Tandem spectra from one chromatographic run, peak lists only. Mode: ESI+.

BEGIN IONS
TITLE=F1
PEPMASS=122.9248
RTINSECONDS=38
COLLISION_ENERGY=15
115.841 38
113.855 37
111.143 40
111.095 100
107.083 38
106.928 54
106.865 81
104.938 69
END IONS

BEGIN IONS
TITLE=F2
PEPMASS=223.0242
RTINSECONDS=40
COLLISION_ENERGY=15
184.071 100
137.031 75
125.000 70
END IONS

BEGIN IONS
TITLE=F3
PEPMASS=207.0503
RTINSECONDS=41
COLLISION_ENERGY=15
122.274 100
116.309 58
END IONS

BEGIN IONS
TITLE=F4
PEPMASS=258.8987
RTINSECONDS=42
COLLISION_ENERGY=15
242.102 12
227.892 16
198.856 12
184.072 33
180.971 12
166.067 21
166.059 12
125.001 77
105.110 19
104.108 100
END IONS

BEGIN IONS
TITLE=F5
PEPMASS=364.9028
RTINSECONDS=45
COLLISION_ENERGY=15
347.096 23
347.089 15
305.084 55
244.079 14
204.054 10
203.052 100
143.032 63
END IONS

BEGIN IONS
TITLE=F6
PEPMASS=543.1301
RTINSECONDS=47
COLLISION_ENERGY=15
543.130 100
END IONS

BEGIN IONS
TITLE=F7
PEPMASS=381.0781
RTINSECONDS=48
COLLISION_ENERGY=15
381.083 100
356.856 41
337.152 54
307.922 43
272.956 54
268.053 42
248.934 46
233.050 44
218.941 41
183.999 42
END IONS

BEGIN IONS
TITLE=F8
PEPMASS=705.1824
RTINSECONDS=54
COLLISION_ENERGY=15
705.183 100
579.080 1
365.106 1
354.754 1
347.001 1
345.000 2
339.035 1
212.851 2
207.011 1
201.934 4
END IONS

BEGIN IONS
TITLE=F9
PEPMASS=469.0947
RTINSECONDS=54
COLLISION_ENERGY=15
469.097 100
398.035 20
345.000 22
259.985 22
220.855 20
218.864 20
212.851 20
196.878 46
180.903 45
175.002 20
END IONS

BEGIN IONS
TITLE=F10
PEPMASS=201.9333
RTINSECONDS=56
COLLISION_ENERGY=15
129.228 82
116.071 96
113.760 100
113.090 50
102.859 68
END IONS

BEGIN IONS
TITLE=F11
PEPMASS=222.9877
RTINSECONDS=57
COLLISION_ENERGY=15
200.219 90
179.080 51
178.997 37
166.073 49
165.101 100
164.952 63
151.051 54
140.074 68
136.096 56
110.079 56
END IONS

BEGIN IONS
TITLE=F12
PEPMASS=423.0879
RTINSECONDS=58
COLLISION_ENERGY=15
369.069 31
336.241 35
218.861 35
212.854 34
202.884 48
201.932 47
196.878 44
182.998 100
144.951 38
122.923 58
END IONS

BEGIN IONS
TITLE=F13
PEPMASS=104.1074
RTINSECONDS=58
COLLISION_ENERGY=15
104.109 100
END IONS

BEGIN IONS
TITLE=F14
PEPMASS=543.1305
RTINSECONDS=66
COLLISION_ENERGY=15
543.130 100
499.608 2
464.188 3
410.933 2
367.754 2
350.048 2
292.126 2
263.056 2
158.965 3
136.062 5
END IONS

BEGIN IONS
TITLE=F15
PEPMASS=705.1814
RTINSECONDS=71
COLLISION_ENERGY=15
705.181 100
616.924 2
602.869 3
496.998 1
451.004 2
404.871 1
273.995 2
137.050 2
136.068 2
136.061 2
END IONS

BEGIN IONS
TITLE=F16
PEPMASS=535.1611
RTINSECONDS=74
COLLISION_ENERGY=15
492.172 26
491.172 100
362.128 24
256.073 40
230.095 19
218.077 53
186.106 62
185.098 38
159.005 19
127.032 55
END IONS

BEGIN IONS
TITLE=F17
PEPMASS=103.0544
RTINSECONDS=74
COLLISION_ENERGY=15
103.056 100
END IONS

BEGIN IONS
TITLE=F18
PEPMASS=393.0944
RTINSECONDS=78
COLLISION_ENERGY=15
393.090 100
349.072 29
348.076 53
258.030 30
249.987 28
147.961 35
142.948 29
139.957 34
124.938 40
110.038 32
END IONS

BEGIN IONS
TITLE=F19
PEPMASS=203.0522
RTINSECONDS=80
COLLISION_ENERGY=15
185.099 40
164.927 32
157.072 52
148.986 33
144.067 42
142.070 60
142.046 33
133.036 37
112.113 100
101.016 90
END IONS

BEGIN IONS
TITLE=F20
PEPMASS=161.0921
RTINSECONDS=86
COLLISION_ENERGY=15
137.059 76
134.074 44
120.084 79
119.087 100
109.048 56
105.072 41
103.052 56
103.038 97
END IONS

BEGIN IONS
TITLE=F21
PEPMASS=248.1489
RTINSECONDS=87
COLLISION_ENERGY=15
223.072 36
207.971 50
190.963 32
180.235 35
158.027 31
144.100 100
136.061 98
134.058 29
129.076 29
126.020 49
END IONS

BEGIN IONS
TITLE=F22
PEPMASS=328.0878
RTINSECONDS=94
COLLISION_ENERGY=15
283.038 17
235.037 12
209.056 14
202.127 13
176.065 20
167.999 22
150.982 100
136.063 12
121.083 12
107.977 14
END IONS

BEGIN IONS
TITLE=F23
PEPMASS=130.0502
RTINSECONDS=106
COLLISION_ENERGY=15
127.149 34
126.951 68
123.032 100
121.110 42
119.856 47
116.141 38
112.121 83
108.049 32
102.951 43
100.942 51
END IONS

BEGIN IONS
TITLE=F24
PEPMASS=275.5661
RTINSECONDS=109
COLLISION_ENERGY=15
201.046 100
183.034 7
171.033 10
156.067 4
143.046 4
142.031 14
133.021 6
129.069 9
128.063 9
116.016 4
END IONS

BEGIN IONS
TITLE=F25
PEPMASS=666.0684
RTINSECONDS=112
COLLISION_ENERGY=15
649.068 23
359.991 26
317.011 26
290.951 27
289.015 31
288.063 68
252.994 28
231.045 100
172.960 42
154.019 23
END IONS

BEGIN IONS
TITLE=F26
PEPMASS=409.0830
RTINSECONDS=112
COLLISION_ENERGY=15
233.042 5
232.045 4
231.043 100
199.069 13
187.034 4
186.044 4
185.039 55
153.064 7
139.033 11
107.059 4
END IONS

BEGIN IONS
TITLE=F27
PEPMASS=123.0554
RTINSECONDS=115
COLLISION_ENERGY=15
123.325 3
123.055 100
121.876 5
END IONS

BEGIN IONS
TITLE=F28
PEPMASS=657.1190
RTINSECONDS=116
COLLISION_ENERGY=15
657.119 100
528.080 31
399.035 14
384.025 29
352.056 13
350.038 17
318.067 30
301.039 17
300.055 16
189.025 32
END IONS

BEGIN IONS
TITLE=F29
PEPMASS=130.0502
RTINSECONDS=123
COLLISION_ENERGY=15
127.141 100
123.071 31
120.087 33
118.067 59
103.876 41
103.023 85
END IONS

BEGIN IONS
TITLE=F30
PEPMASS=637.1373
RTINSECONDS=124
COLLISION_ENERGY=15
637.136 100
508.094 58
507.101 36
379.050 39
378.057 27
377.055 26
364.041 33
363.048 23
362.044 25
278.074 27
END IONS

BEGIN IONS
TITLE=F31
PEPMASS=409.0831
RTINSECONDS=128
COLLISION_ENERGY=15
258.313 7
233.039 14
232.044 25
231.043 100
209.982 7
186.040 11
185.039 70
159.023 8
153.067 26
113.017 8
END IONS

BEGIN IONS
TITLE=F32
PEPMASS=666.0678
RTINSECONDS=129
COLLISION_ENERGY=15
538.037 29
362.010 43
299.000 53
288.063 100
252.994 29
231.045 68
198.975 42
185.038 37
182.013 43
172.962 37
END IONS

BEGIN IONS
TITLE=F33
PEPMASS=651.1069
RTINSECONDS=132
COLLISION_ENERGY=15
651.111 100
651.099 36
633.096 10
522.069 16
448.972 32
378.005 12
344.020 44
312.050 12
300.029 19
183.005 14
END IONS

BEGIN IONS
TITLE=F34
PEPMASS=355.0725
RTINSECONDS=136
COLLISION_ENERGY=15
305.000 93
277.332 100
247.941 78
240.968 83
202.977 96
201.033 89
179.026 91
152.905 78
131.045 98
113.034 81
END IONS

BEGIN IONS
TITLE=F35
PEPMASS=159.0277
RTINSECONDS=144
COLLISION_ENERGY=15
157.071 42
142.067 44
134.063 40
133.053 45
132.076 48
130.069 59
117.060 40
115.124 42
115.054 100
105.070 43
END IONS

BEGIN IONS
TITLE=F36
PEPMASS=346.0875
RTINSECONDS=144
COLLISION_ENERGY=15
266.160 5
201.091 6
193.026 5
171.082 6
165.975 5
164.072 5
148.063 8
137.970 6
136.062 100
119.038 8
END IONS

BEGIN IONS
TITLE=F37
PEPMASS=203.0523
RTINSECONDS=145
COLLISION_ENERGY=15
201.069 51
170.058 65
164.935 38
163.968 49
157.076 70
145.913 29
145.904 35
130.069 70
128.909 39
112.111 100
END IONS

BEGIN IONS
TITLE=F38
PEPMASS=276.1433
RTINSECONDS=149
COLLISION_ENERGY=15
276.143 5
230.138 7
201.047 100
183.038 10
173.051 17
171.039 7
171.034 8
144.102 5
115.042 4
115.038 6
END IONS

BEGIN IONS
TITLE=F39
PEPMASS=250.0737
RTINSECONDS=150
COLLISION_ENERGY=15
247.256 51
190.934 48
178.907 68
178.042 51
172.865 64
140.917 39
136.062 70
134.027 100
109.972 53
106.038 41
END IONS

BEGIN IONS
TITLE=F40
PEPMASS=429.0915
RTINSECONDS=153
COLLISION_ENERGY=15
429.090 100
309.771 6
294.037 15
286.784 8
278.927 6
275.013 7
180.029 6
180.006 16
136.062 17
113.035 5
END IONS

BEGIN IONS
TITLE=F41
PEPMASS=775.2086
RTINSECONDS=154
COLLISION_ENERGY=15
757.203 45
550.126 49
421.081 54
355.077 46
355.069 41
238.070 54
231.046 36
231.039 44
177.033 100
130.051 28
END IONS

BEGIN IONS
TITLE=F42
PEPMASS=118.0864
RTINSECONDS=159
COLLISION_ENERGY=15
118.088 27
102.047 100
END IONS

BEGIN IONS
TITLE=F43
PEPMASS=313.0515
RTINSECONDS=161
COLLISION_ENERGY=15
267.086 4
223.947 4
197.097 3
182.013 11
182.009 4
181.009 100
178.107 3
175.996 7
142.087 4
136.060 4
END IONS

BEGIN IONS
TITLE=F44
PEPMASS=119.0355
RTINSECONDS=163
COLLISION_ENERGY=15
119.033 100
117.085 50
110.136 25
103.057 42
103.052 36
END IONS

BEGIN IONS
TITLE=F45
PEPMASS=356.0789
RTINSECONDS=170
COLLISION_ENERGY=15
312.039 14
311.028 22
207.974 11
207.967 62
193.005 13
192.978 16
174.995 100
174.989 32
164.962 13
137.047 48
END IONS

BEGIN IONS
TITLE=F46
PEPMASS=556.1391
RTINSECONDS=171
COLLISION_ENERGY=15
311.030 6
292.072 3
291.069 66
160.030 2
159.028 100
137.046 4
END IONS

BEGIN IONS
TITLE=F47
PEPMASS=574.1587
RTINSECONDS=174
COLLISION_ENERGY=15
311.031 3
308.092 1
308.080 1
307.082 14
307.043 15
306.080 100
291.067 8
175.042 8
174.039 96
159.028 14
END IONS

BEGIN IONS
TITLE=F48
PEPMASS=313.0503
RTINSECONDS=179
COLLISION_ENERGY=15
252.941 4
237.140 4
234.945 3
211.980 5
181.010 100
140.021 6
136.063 9
134.072 4
123.056 4
113.942 4
END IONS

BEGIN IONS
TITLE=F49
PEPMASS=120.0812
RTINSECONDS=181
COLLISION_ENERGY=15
120.080 69
103.056 100
END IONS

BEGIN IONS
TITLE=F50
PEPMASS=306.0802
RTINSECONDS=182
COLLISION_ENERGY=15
250.898 39
231.042 94
209.872 100
192.872 29
185.037 49
175.042 26
174.041 69
174.036 76
131.046 58
108.045 39
END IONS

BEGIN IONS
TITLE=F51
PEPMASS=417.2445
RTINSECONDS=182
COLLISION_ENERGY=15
417.248 100
417.240 41
346.122 9
333.084 11
311.025 8
271.175 33
175.121 49
158.092 16
156.116 16
116.072 12
END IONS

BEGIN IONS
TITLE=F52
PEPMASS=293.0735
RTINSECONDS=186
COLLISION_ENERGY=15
293.074 16
205.105 9
204.103 33
162.037 4
161.032 52
148.047 9
147.045 100
122.072 6
120.055 7
119.050 50
END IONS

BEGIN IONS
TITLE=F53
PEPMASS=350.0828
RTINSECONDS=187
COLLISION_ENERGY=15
336.125 65
320.795 61
250.916 57
247.031 57
232.067 71
190.968 63
182.063 59
174.011 69
160.075 58
110.976 100
END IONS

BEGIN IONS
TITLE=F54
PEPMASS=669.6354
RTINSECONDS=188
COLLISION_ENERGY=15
659.966 29
651.476 32
583.276 34
509.143 100
423.248 25
386.043 26
347.095 35
270.985 43
210.048 50
120.081 60
END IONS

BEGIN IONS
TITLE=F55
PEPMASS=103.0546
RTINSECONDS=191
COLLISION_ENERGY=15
103.055 100
103.052 75
END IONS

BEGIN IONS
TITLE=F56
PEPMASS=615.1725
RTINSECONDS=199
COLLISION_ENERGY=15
615.174 100
480.139 9
479.142 9
479.132 21
453.116 2
317.083 8
299.073 5
299.067 2
190.043 2
159.027 20
END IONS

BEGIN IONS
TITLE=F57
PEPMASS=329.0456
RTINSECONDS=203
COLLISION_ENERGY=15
209.873 66
197.008 70
175.116 50
175.093 44
151.122 48
138.056 37
134.896 39
126.057 100
124.952 38
112.085 41
END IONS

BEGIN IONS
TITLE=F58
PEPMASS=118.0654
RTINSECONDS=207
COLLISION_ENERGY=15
118.065 54
103.055 100
102.091 14
END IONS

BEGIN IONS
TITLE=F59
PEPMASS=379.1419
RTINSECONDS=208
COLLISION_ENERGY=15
321.108 81
321.070 73
290.023 66
281.204 100
258.063 76
250.308 78
249.063 83
212.888 68
158.095 68
129.106 81
END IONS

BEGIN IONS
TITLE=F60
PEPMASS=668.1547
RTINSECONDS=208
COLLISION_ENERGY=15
540.060 51
539.122 43
539.111 100
539.070 70
538.065 71
362.045 71
296.090 41
231.042 45
177.064 42
122.073 43
END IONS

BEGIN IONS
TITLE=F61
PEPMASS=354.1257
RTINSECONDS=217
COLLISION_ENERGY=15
354.123 61
264.893 61
235.033 63
216.865 100
204.076 67
185.098 64
153.050 79
129.102 87
116.936 61
107.978 60
END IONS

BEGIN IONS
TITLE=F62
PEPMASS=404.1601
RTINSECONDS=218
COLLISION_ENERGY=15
404.161 13
318.095 19
317.092 100
301.097 18
207.080 41
192.056 21
191.996 39
165.009 15
164.002 24
148.006 24
END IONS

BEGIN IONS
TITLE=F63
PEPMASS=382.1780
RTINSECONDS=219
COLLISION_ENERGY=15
338.190 4
187.094 5
186.101 13
185.098 100
170.073 3
157.067 2
127.034 3
127.030 4
126.025 26
125.017 6
END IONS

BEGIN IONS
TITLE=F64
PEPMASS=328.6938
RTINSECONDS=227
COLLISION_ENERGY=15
299.845 42
277.144 51
272.845 56
217.900 53
194.887 57
175.121 77
140.016 62
136.064 100
131.052 74
120.085 45
END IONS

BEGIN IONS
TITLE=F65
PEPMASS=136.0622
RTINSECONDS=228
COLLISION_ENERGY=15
136.062 84
120.039 38
119.034 100
110.083 56
110.038 70
END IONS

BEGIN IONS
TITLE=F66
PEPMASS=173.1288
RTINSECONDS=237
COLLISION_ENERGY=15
160.073 100
148.060 71
131.062 97
116.056 66
END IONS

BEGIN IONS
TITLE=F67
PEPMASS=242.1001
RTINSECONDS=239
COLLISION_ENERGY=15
198.046 40
171.062 37
151.923 36
138.962 63
135.090 41
134.894 74
120.976 40
114.035 42
112.114 52
112.022 100
END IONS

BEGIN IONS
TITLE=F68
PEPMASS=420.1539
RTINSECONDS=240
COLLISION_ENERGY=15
420.157 9
394.984 11
376.977 10
335.085 14
334.095 10
333.088 100
315.076 10
243.087 17
136.065 8
136.061 30
END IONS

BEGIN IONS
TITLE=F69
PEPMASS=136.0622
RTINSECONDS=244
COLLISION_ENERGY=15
121.026 66
119.037 100
110.084 34
109.075 25
107.052 46
END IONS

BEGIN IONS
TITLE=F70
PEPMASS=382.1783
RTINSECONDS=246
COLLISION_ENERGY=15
338.192 3
187.097 2
187.090 2
186.101 10
185.098 100
170.071 3
157.068 3
127.032 4
126.025 32
125.016 5
END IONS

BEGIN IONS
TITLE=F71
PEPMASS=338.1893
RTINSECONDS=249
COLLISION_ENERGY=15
338.189 3
187.095 3
186.102 7
186.097 2
185.098 100
170.074 2
157.068 3
127.032 3
126.025 32
125.018 6
END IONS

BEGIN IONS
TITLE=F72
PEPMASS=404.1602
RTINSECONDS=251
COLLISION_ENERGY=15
404.158 10
318.095 16
317.092 100
301.098 17
207.080 36
192.056 17
191.997 28
165.009 15
164.002 26
148.007 21
END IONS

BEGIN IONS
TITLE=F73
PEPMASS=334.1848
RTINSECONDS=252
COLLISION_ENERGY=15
334.184 22
211.099 5
185.098 100
155.068 8
138.064 11
137.060 22
126.025 22
123.081 7
110.070 4
109.066 32
END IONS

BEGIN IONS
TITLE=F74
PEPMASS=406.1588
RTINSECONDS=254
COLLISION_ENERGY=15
341.153 78
309.118 79
288.080 72
202.913 71
202.080 95
136.062 100
129.102 76
124.008 66
112.020 64
110.072 80
END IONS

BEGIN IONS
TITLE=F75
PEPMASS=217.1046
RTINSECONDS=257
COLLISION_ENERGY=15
189.114 61
164.077 57
161.109 57
157.074 91
156.967 73
137.020 45
128.059 48
118.923 100
116.930 70
112.996 34
END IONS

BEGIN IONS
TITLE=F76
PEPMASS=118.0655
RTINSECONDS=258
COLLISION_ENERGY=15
118.069 65
112.500 54
103.058 100
END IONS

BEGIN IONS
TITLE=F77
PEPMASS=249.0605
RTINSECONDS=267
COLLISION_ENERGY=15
249.060 100
190.932 26
167.920 26
167.914 35
149.909 95
136.062 66
136.057 24
132.903 38
117.058 24
107.051 36
END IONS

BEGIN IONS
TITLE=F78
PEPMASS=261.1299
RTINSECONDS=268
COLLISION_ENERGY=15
261.131 100
199.056 3
174.143 7
171.123 4
149.073 3
132.904 3
129.900 3
121.080 3
118.981 4
111.893 3
END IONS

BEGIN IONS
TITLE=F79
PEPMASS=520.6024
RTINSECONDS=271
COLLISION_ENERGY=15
517.567 35
512.290 33
494.968 28
489.579 35
410.909 33
384.004 35
340.045 100
305.011 39
286.713 42
236.133 28
END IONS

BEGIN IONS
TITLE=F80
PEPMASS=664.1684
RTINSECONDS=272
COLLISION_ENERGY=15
664.167 35
567.194 13
566.192 53
535.126 15
439.148 11
438.153 17
437.150 100
293.097 32
231.043 11
177.032 10
END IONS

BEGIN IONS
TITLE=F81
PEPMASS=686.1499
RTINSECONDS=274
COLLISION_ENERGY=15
686.150 100
668.138 12
589.176 15
588.174 45
557.108 50
460.136 12
459.133 52
413.056 25
403.072 14
315.079 40
END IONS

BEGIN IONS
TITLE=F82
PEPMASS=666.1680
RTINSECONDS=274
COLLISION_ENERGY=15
666.160 29
568.195 34
567.195 63
439.148 100
438.153 88
437.150 49
295.094 22
294.100 23
293.096 22
231.042 19
END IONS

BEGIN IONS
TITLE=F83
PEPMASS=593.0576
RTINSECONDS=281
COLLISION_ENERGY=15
568.295 75
564.278 50
564.031 41
563.775 60
243.108 67
169.132 100
169.098 42
141.105 42
129.105 64
129.100 55
END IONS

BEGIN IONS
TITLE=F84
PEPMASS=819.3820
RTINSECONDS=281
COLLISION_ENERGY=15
819.381 100
809.721 8
809.371 8
805.380 7
805.032 7
804.710 7
799.031 6
795.037 9
794.700 6
769.689 5
END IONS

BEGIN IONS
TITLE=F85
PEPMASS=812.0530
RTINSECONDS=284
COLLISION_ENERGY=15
812.058 100
812.045 33
806.726 14
806.711 12
780.019 12
779.385 14
773.709 12
763.345 14
762.687 13
748.338 12
END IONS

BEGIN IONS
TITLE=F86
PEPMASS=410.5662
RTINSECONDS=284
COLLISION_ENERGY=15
379.249 22
257.198 52
222.161 28
199.106 26
173.092 63
136.932 24
136.061 100
129.101 84
118.920 24
104.054 70
END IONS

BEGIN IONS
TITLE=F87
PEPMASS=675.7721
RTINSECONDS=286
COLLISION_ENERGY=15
647.260 36
646.757 49
611.238 20
574.219 68
573.716 100
538.700 23
538.199 36
467.707 12
234.998 66
147.091 19
END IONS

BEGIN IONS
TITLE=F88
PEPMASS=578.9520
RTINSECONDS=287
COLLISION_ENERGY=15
567.279 70
553.684 76
550.274 68
545.311 72
530.540 68
515.193 100
476.259 72
468.179 81
265.130 89
120.045 75
END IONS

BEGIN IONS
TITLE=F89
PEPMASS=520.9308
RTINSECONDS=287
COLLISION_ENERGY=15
470.867 44
447.162 43
435.746 44
410.141 46
384.190 47
349.010 45
335.834 53
136.060 100
129.103 99
110.070 56
END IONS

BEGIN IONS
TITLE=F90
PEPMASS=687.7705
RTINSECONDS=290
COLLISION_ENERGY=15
687.772 59
615.735 21
615.238 34
614.743 41
614.727 100
509.226 62
508.731 46
508.720 58
385.055 20
234.995 34
END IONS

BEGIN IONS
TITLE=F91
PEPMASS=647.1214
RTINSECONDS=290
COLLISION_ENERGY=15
647.128 100
644.115 62
643.731 83
621.262 45
604.277 70
586.266 65
574.259 54
573.716 85
177.027 43
129.102 49
END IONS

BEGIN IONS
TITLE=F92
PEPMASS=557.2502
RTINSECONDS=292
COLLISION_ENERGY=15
544.755 56
541.597 100
538.264 51
492.219 73
425.714 44
329.168 42
313.978 44
285.164 56
238.976 51
171.998 49
END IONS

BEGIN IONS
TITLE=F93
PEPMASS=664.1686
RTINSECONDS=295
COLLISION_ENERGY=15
664.173 13
567.190 15
566.189 62
438.153 12
437.151 100
335.082 13
293.098 56
259.114 12
231.044 15
147.092 39
END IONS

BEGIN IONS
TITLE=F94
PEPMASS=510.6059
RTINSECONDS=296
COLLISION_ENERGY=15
477.257 100
474.872 94
456.231 79
380.077 62
378.716 75
335.057 83
317.066 77
295.793 79
237.055 67
211.145 61
END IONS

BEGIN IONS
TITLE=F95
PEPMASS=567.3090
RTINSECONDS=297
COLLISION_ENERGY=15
561.270 67
560.264 67
534.727 79
528.256 67
511.006 69
500.259 87
474.000 81
295.097 100
136.076 76
110.073 77
END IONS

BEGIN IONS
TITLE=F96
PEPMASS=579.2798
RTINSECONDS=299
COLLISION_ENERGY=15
570.987 76
521.263 80
514.348 73
446.236 83
421.223 93
396.805 68
286.137 82
169.096 85
159.054 69
110.070 100
END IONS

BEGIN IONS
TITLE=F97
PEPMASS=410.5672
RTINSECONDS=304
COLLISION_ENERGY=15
389.236 56
377.206 49
160.088 50
136.076 77
136.062 92
129.104 90
129.100 56
120.082 49
110.069 68
104.054 100
END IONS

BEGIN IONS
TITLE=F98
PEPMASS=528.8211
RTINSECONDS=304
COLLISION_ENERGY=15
528.821 66
520.720 69
426.745 65
276.929 65
241.138 69
226.157 71
169.102 65
136.075 65
129.104 100
110.072 94
END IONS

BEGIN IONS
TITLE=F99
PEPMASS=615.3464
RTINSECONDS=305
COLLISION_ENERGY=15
615.355 100
610.616 69
533.949 59
532.640 72
516.175 61
490.191 76
404.237 79
338.184 56
129.100 75
110.072 83
END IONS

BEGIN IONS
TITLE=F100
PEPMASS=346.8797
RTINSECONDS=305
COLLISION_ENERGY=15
269.095 6
204.833 35
194.057 7
187.189 6
182.929 7
136.062 100
129.100 12
120.079 7
119.038 9
110.069 11
END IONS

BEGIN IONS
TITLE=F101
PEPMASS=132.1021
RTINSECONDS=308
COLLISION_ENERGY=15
119.036 100
118.951 9
115.054 9
END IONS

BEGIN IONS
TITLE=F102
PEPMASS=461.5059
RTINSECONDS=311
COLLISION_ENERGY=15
348.217 17
252.070 100
188.055 19
162.081 34
162.076 26
136.074 31
135.070 20
129.101 44
120.079 17
110.072 28
END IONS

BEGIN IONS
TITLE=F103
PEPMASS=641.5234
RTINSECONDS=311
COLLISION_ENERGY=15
628.632 65
627.812 58
626.156 66
609.322 60
565.609 64
558.257 67
557.223 52
530.042 100
129.103 78
115.087 54
END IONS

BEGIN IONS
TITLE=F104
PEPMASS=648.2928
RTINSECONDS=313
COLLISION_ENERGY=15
648.293 100
631.744 16
628.288 15
625.771 16
517.120 16
469.908 18
410.665 21
336.132 16
215.971 16
136.076 17
END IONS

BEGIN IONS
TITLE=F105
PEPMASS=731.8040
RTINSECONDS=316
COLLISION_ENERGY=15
731.801 100
723.782 26
723.286 98
716.828 31
715.385 12
691.678 14
687.288 19
683.906 14
675.278 17
627.314 12
END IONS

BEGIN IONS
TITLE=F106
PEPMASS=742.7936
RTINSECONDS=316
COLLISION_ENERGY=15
742.793 100
734.785 12
734.291 25
720.772 7
698.308 8
686.271 7
685.281 7
684.257 11
677.751 11
446.218 7
END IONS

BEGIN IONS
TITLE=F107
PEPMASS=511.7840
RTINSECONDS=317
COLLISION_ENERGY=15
504.776 43
403.477 82
354.928 65
237.893 66
219.084 40
170.047 42
136.075 75
129.103 100
115.087 41
112.087 68
END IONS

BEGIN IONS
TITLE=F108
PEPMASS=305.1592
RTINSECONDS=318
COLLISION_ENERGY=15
305.156 100
218.124 2
207.875 3
203.134 2
200.118 11
183.092 3
156.144 2
146.072 2
134.070 5
120.083 3
END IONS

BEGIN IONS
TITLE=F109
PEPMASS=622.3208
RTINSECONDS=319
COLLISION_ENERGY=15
622.317 100
620.077 25
599.771 24
554.755 35
342.183 34
235.104 26
183.150 26
147.075 25
129.102 59
101.072 24
END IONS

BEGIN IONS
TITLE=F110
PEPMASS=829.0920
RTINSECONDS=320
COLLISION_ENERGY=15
829.089 100
827.006 13
824.359 16
823.441 12
821.393 11
746.832 10
633.202 10
483.067 10
240.134 10
129.103 17
END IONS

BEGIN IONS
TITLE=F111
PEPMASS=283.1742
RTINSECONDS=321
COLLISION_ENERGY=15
243.044 17
214.098 100
209.873 26
185.092 28
178.979 17
178.096 22
159.093 24
156.068 31
145.075 18
124.003 21
END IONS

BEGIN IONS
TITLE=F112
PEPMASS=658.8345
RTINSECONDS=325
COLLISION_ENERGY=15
658.835 100
650.788 23
640.815 41
581.214 25
555.083 28
553.072 23
456.241 28
240.135 26
174.015 25
129.101 50
END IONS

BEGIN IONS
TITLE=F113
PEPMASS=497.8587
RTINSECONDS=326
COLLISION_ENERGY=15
489.268 34
480.238 33
467.215 41
381.148 36
351.195 33
195.113 47
136.062 100
130.052 38
129.105 55
103.056 32
END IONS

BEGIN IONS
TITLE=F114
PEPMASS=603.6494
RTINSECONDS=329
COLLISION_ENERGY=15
596.834 73
588.838 83
582.779 85
582.286 100
576.839 66
518.693 81
494.216 63
470.184 71
341.183 73
224.107 66
END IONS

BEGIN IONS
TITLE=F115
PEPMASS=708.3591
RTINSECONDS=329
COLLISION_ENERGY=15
708.358 100
706.333 70
704.867 86
650.079 57
536.076 68
523.301 60
470.223 57
311.168 59
222.086 57
129.102 85
END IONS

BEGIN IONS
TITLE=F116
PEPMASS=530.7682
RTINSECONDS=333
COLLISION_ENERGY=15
509.703 72
485.248 75
469.732 78
191.082 87
167.084 88
141.102 68
129.104 84
129.100 72
126.056 68
110.071 100
END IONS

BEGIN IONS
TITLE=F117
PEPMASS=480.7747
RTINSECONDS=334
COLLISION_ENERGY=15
434.721 45
378.160 57
353.114 95
347.148 54
295.095 100
271.146 60
215.231 83
195.084 44
180.138 49
120.080 69
END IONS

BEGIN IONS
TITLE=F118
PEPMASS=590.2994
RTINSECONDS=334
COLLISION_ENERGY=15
558.258 76
551.494 60
548.928 62
536.749 66
507.243 65
473.562 65
457.236 60
242.023 82
129.103 100
110.073 81
END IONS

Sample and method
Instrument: Waters SYNAPT G2-S
